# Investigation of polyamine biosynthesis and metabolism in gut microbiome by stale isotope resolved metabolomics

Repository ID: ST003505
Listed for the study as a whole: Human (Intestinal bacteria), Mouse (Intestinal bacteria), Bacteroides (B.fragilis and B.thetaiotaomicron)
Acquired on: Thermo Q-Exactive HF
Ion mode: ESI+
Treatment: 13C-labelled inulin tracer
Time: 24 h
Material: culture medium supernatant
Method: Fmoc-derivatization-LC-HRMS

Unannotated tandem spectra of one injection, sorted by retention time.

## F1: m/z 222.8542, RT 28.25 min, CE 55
• 53.162;85.25
• 61.598;77.59
• 81.272;78.37
• 86.782;87.50
• 94.034;87.16
• 157.631;100.00

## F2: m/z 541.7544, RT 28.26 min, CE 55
• 56.795;69.24
• 58.832;82.03
• 61.909;71.97
• 75.729;78.42
• 153.976;84.77
• 179.488;91.70
• 189.720;83.01
• 223.545;87.60
• 234.533;100.00
• 260.407;91.89
• 298.449;82.08

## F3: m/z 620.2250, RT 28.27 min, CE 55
• 57.086;78.71
• 65.072;93.60
• 98.905;100.00
• 243.796;92.87

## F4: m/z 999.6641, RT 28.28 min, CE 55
• 103.572;84.77
• 113.140;87.79
• 148.633;92.24
• 302.400;100.00
• 377.497;99.22
• 966.757;100.00

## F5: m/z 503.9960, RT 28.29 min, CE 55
• 52.632;84.28
• 56.228;91.26
• 60.709;85.25
• 69.427;99.71
• 101.964;92.82
• 163.007;100.00
• 219.963;99.17

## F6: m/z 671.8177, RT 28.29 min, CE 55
• 88.989;86.52
• 233.839;85.45
• 236.028;93.95
• 254.125;97.12
• 330.987;100.00

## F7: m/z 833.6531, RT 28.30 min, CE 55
• 76.059;80.76
• 102.122;87.94
• 220.870;97.90
• 262.239;100.00

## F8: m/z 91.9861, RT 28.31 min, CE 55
• 55.206;88.67
• 55.212;80.32
• 56.819;100.00

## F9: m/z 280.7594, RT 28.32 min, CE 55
• 50.443;70.65
• 55.982;78.37
• 58.286;84.38
• 74.179;100.00
• 78.763;94.29
• 125.059;82.67
• 142.571;88.82
• 144.830;84.81
• 152.554;82.91

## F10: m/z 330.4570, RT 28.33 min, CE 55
• 58.998;75.44
• 174.027;90.92
• 229.849;88.82
• 282.881;100.00

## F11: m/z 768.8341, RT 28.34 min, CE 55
• 65.921;81.84
• 102.097;82.42
• 117.954;76.86
• 138.873;84.77
• 430.669;100.00
• 438.395;91.75

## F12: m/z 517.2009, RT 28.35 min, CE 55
• 53.816;93.99
• 168.343;100.00

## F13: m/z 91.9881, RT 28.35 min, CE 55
• 53.073;81.93
• 53.393;88.53
• 61.243;100.00
• 62.447;89.45
• 74.064;93.41
• 79.070;92.43

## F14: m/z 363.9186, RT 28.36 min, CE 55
• 50.400;57.71
• 51.157;59.42
• 62.479;69.63
• 64.517;79.69
• 67.417;75.15
• 192.194;91.94
• 210.965;100.00
• 348.302;96.39

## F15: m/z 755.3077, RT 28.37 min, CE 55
• 65.014;84.42
• 187.904;88.28
• 214.240;100.00
• 258.966;99.17
• 613.847;99.85

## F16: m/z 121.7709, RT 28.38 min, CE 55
• 51.720;67.48
• 54.571;64.84
• 55.056;76.76
• 63.158;70.90
• 86.817;82.18
• 90.846;77.15
• 117.577;100.00

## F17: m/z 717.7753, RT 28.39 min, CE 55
• 68.921;71.88
• 107.021;77.00
• 309.927;87.55
• 340.315;87.60
• 343.707;79.88
• 371.706;100.00
• 509.912;90.53

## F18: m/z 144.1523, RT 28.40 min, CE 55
• 61.641;94.97
• 72.292;94.48
• 125.524;98.05
• 134.202;100.00

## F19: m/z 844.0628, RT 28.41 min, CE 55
• 117.855;86.18
• 349.906;93.41
• 457.038;97.17
• 531.402;100.00

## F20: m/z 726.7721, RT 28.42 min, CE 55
• 138.104;66.36
• 259.957;73.05
• 355.020;76.46
• 365.059;100.00

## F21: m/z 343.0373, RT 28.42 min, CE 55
• 50.763;69.29
• 63.150;71.09
• 63.786;96.04
• 65.264;85.06
• 118.537;77.15
• 119.895;86.18
• 179.262;85.69
• 192.021;99.12
• 260.341;100.00
• 311.636;94.24

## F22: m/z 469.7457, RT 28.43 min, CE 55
• 67.022;77.10
• 71.056;100.00
• 92.862;83.94
• 146.874;74.22
• 158.160;76.32
• 382.707;76.32

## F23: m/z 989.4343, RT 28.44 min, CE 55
• 136.877;100.00
• 137.964;84.08
• 164.120;81.01
• 400.321;90.58

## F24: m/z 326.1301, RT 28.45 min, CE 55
• 50.161;58.25
• 64.788;72.46
• 101.405;82.81
• 117.213;100.00
• 121.625;74.95
• 187.918;79.05
• 286.098;84.81
• 309.064;73.93

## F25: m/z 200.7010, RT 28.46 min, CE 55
• 58.764;72.17
• 62.424;74.32
• 64.593;90.97
• 64.597;83.11
• 78.673;100.00
• 89.097;83.54

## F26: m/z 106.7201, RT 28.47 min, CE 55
• 51.871;76.95
• 59.662;81.05
• 73.141;87.89
• 92.160;94.38
• 96.955;93.85
• 98.216;100.00

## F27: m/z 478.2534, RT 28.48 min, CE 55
• 50.935;66.46
• 126.161;83.45
• 146.810;92.72
• 298.867;100.00

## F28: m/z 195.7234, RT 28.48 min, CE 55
• 62.397;100.00
• 94.405;82.51
• 103.529;91.99
• 122.154;84.24

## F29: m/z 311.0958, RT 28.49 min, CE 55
• 50.075;68.41
• 86.363;76.27
• 101.451;100.00
• 159.028;79.00
• 197.010;85.25

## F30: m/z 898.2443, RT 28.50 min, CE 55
• 83.938;78.47
• 148.011;91.55
• 271.264;93.36
• 475.852;100.00
• 726.166;99.32
